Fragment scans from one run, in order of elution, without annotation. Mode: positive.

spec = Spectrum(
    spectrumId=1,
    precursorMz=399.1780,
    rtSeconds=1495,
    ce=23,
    peak_list=[(65.926, 2), (79.993, 2), (104.968, 2), (233.283, 3), (290.740, 2), (399.178, 100)]
)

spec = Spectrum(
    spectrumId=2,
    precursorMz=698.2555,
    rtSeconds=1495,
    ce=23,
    peak_list=[(77.871, 74), (82.962, 96), (84.115, 100), (143.993, 97), (421.775, 89), (446.166, 87), (536.589, 81)]
)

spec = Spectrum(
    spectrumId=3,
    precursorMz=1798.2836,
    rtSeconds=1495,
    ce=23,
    peak_list=[(185.419, 80), (188.575, 74), (237.675, 86), (247.816, 73), (683.368, 93), (775.847, 100), (849.756, 80)]
)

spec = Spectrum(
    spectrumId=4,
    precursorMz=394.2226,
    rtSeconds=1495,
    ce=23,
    peak_list=[(54.061, 89), (126.896, 100), (270.729, 89), (292.925, 86)]
)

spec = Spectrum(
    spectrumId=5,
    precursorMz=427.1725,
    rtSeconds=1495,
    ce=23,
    peak_list=[(56.937, 18), (104.008, 19), (111.004, 18), (189.788, 17), (202.089, 34), (427.172, 100)]
)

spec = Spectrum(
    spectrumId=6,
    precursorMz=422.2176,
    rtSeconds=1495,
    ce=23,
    peak_list=[(66.919, 90), (75.046, 80), (193.051, 91), (287.947, 100), (302.738, 90)]
)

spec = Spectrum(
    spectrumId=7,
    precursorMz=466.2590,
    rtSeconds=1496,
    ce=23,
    peak_list=[(110.049, 82), (117.002, 98), (255.998, 86), (324.979, 100)]
)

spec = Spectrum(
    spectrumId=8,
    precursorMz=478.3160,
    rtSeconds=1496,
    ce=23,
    peak_list=[(54.945, 94), (118.128, 88), (156.889, 95), (180.862, 100), (210.113, 94)]
)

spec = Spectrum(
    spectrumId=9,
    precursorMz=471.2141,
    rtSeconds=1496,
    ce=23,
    peak_list=[(53.012, 18), (87.954, 21), (232.231, 18), (241.819, 15), (269.256, 17), (308.965, 18), (313.768, 17), (384.369, 17), (471.213, 100)]
)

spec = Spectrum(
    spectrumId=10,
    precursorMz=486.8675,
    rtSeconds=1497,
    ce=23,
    peak_list=[(64.610, 96), (69.358, 90), (103.868, 77), (112.610, 85), (123.554, 86), (261.695, 84), (382.608, 89), (394.813, 100)]
)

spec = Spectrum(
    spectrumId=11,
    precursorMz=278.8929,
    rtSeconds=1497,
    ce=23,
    peak_list=[(100.922, 53), (202.019, 48), (202.089, 100), (276.733, 57)]
)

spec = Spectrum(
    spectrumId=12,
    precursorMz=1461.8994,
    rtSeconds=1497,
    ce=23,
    peak_list=[(868.636, 89), (892.671, 83), (978.699, 100), (1000.875, 100), (1214.563, 98)]
)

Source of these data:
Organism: Homo sapiens
Instrument: Thermo Orbitrap Exploris 240
Time: 48 hours post infection
Strain: HFF-hTERT fibroblasts
Material: cultured fibroblast cells
Treatment: mock infection
Run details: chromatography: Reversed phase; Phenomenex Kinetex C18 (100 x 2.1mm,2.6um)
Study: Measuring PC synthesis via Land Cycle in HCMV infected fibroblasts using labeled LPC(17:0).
